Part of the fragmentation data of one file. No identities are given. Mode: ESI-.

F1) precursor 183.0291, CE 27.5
71.0124[140]|72.9918[100]|83.0126[100]|109.9997[130]|111.0076[890]|123.0074[140]|124.0154[440]|127.0025[330]
136.9870[640]|139.0026[920]|140.0106[1331]|154.9978[110]|168.0055[1530]|183.0290[10000]

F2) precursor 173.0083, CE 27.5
57.0332[540]|67.0176[1150]|71.0125[2290]|72.9918[400]|73.0281[470]|83.0126[480]|85.0282[1710]|93.0333[1851]
99.0076[720]|111.0076[10000]|112.9869[750]|124.9869[730]|142.9976[1331]|154.9975[500]

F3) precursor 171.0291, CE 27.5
59.0125[350]|65.0383[1130]|67.0176[490]|69.0333[1150]|71.0125[600]|81.0333[2791]|91.0176[270]|99.0437[310]
108.0206[1610]|109.0284[10000]|110.0317[560]|125.0235[210]|127.0390[3579]|171.0291[590]

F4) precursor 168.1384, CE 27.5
58.0285[9780]|69.0333[610]|81.0335[270]|97.0283[540]|125.0233[10000]|168.1384[600]

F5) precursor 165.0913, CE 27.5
59.0125[600]|65.0019[810]|81.0697[2639]|82.0399[580]|92.9968[970]|93.0333[1390]|109.0284[980]|121.0284[10000]
123.0442[740]|137.0234[1689]|147.0443[610]|149.0089[540]|150.0312[1450]|165.0912[1801]

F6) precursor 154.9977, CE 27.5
55.0176[10000]|71.0125[1740]|83.0125[5371]|83.0490[610]|93.0333[2480]|95.0126[630]|99.0075[480]|111.0074[630]
111.0439[790]|114.0549[1720]|127.0027[2419]|137.0234[450]|140.0102[470]|154.9976[5928]

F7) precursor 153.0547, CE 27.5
65.0019[270]|81.0332[340]|85.0646[4451]|86.0679[200]|97.0283[400]|108.0206[860]|109.0283[10000]|109.9998[350]
110.0315[580]|111.0440[390]|123.0441[210]|125.0232[290]|137.9948[370]|153.0546[3589]

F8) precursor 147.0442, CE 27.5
59.0125[1090]|61.9869[900]|63.0744[330]|65.0132[1370]|71.0125[470]|71.0707[700]|84.9917[500]|105.0444[860]
106.0398[1060]|107.0240[510]|119.0489[1331]|120.0551[410]|147.0442[10000]

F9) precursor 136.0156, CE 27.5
69.9515[345]|93.0333[10000]|99.9246[616]|108.0205[449]|109.0284[303]|136.0155[4478]

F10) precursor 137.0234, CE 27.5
93.0333[10000]|94.0366[580]|137.0234[1110]

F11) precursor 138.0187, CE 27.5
94.0367[170]|108.0205[7402]|109.0237[420]|111.0076[340]|138.0186[10000]

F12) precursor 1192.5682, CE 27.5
86.0235[270]|99.0552[650]|128.0343[1930]|143.0452[2629]|160.0066[850]|167.0454[290]|179.0456[700]|210.0878[670]
254.0779[750]|272.0889[1600]|288.0664[560]|306.0764[10000]|307.0789[430]|1192.5660[880]

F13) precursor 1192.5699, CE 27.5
86.0236[280]|99.0552[700]|128.0343[2240]|143.0453[2959]|160.0065[840]|177.0329[300]|179.0455[670]|210.0879[660]
254.0780[820]|272.0888[1400]|288.0662[500]|306.0764[10000]|307.0792[430]|1192.5690[950]

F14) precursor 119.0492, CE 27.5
50.0022[150]|59.0124[290]|65.0132[680]|65.9971[360]|71.0123[130]|71.0763[220]|73.0282[180]|77.0130[130]
91.0289[250]|92.0128[270]|92.0239[190]|93.0082[300]|93.0334[360]|119.0491[10000]

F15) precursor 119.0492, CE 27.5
50.0022[300]|59.0124[230]|64.0179[200]|65.0131[1090]|65.9972[940]|68.0128[260]|71.0124[120]|77.0132[310]
91.0290[580]|92.0129[520]|92.0239[320]|93.0081[430]|93.0332[360]|119.0490[10000]

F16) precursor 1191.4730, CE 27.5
99.0804[760]|149.0598[490]|167.0705[3850]|171.0442[650]|193.0499[770]|211.1123[570]|253.1232[1740]|255.1026[1530]
297.1132[10000]|298.1168[650]|339.1235[1130]|427.1552[1340]|595.2340[3479]|596.2382[420]

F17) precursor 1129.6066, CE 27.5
105.0334[520]|119.0491[3689]|125.0233[10000]|137.0235[1140]|145.0287[560]|161.0235[4160]|163.0392[4929]|165.0185[830]
167.0340[350]|177.0550[540]|219.0658[350]|287.0558[2469]|305.0664[2629]|451.1032[690]

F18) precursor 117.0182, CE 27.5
73.0281[10000]|74.0314[260]|99.0076[810]|117.0183[1340]

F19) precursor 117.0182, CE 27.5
59.0126[220]|71.0124[220]|73.0282[10000]|74.0314[360]|99.0076[910]|99.9246[930]|117.0182[1331]

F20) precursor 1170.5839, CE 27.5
86.0235[270]|99.0551[680]|128.0342[2271]|143.0452[2820]|160.0064[850]|177.0329[310]|179.0452[710]|210.0876[750]
254.0779[750]|272.0887[1440]|288.0656[510]|306.0762[10000]|307.0787[360]|1170.5839[1030]

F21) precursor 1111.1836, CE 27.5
83.0126[250]|107.0127[830]|109.0283[680]|137.0234[1710]|151.0027[2891]|169.0134[370]|178.9978[2220]|192.0056[200]
271.0247[290]|316.0226[360]|317.0300[10000]|318.0335[610]|631.0941[3601]|632.0972[380]

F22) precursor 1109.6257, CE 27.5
117.0334[2180]|119.0491[2600]|145.0285[10000]|146.0320[310]|163.0392[1990]|285.2071[950]|431.2435[8198]|432.2467[590]

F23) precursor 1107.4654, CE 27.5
121.0285[10000]|122.0318[250]|181.0649[710]|225.0553[1050]|313.0718[2649]|357.0616[670]|401.0876[9482]|402.0908[670]

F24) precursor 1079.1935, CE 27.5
83.0126[230]|107.0127[740]|121.0284[630]|151.0027[2910]|169.0134[330]|178.9978[1479]|273.0406[200]|301.0352[10000]
302.0385[540]|313.0565[630]|615.0987[2250]|616.1018[240]

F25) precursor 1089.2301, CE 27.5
125.0233[9609]|137.0233[1390]|151.0391[1689]|161.0235[1220]|175.0391[2460]|177.0185[10000]|217.0500[1290]|219.0293[1260]
243.0295[4641]|255.0296[1390]|261.0401[2040]|303.0508[2350]|423.0719[3059]|541.0773[1300]

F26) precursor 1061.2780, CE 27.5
123.0441[1440]|125.0233[1580]|139.0391[950]|167.0341[2671]|209.0448[2549]|239.0557[1210]|315.0882[1639]|357.0978[10000]
358.1007[910]|387.1084[6812]|417.1192[2300]|459.1305[1090]|477.1400[5020]|597.1824[7129]

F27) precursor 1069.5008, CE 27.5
79.0176[550]|111.0439[460]|123.0440[220]|135.0440[620]|151.0390[240]|164.0469[290]|179.0341[460]|183.0807[200]
192.0421[200]|239.1074[230]|241.0864[450]|255.1024[510]|283.0973[10000]|284.1006[710]

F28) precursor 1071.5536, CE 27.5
79.0176[640]|111.0439[430]|123.0440[230]|135.0441[690]|151.0390[270]|164.0470[340]|179.0341[440]|192.0420[230]
239.1073[230]|241.0866[450]|255.1023[500]|283.0973[10000]|284.1007[1010]

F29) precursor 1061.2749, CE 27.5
79.9560[440]|96.9588[10000]|240.0784[240]|279.1027[280]|294.1260[1490]|309.1494[2639]|310.1521[200]|327.1596[550]
407.1165[9458]|408.1196[580]

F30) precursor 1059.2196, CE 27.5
125.0234[8521]|137.0233[1460]|151.0391[1490]|175.0392[2111]|177.0185[10000]|217.0502[1100]|243.0294[4351]|255.0300[1270]
261.0401[1930]|303.0508[2490]|423.0718[3181]|541.0764[1240]|709.1202[1180]|727.1288[1240]

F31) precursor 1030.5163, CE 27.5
74.0234[920]|99.0551[870]|125.0234[440]|128.0342[2321]|143.0452[3010]|160.0065[930]|169.0135[500]|179.0453[710]
210.0878[690]|254.0779[640]|272.0887[1390]|288.0655[520]|306.0763[10000]|307.0794[460]

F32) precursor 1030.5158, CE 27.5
74.0234[1040]|99.0553[790]|128.0342[2561]|143.0452[3040]|160.0064[910]|179.0450[690]|210.0879[720]|254.0778[850]
272.0888[1591]|288.0655[640]|306.0763[10000]|307.0791[510]|341.2332[470]|1030.5222[430]

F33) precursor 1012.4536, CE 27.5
74.0234[900]|86.0235[300]|99.0552[760]|128.0342[2400]|143.0452[3069]|160.0064[930]|179.0454[710]|210.0877[700]
254.0778[830]|272.0887[1270]|288.0659[520]|306.0763[10000]|307.0795[550]|1012.4542[330]

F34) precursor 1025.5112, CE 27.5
79.0176[760]|97.0283[320]|121.0284[670]|145.0650[200]|165.0183[860]|171.0442[310]|183.0807[370]|225.0916[560]
227.0707[350]|241.0866[220]|269.0817[10000]|270.0851[620]

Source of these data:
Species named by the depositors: Morella rubra
MS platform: Q Exactive
Project: Reference metabolome of Morella rubra, several tissues, redundant spectra removed
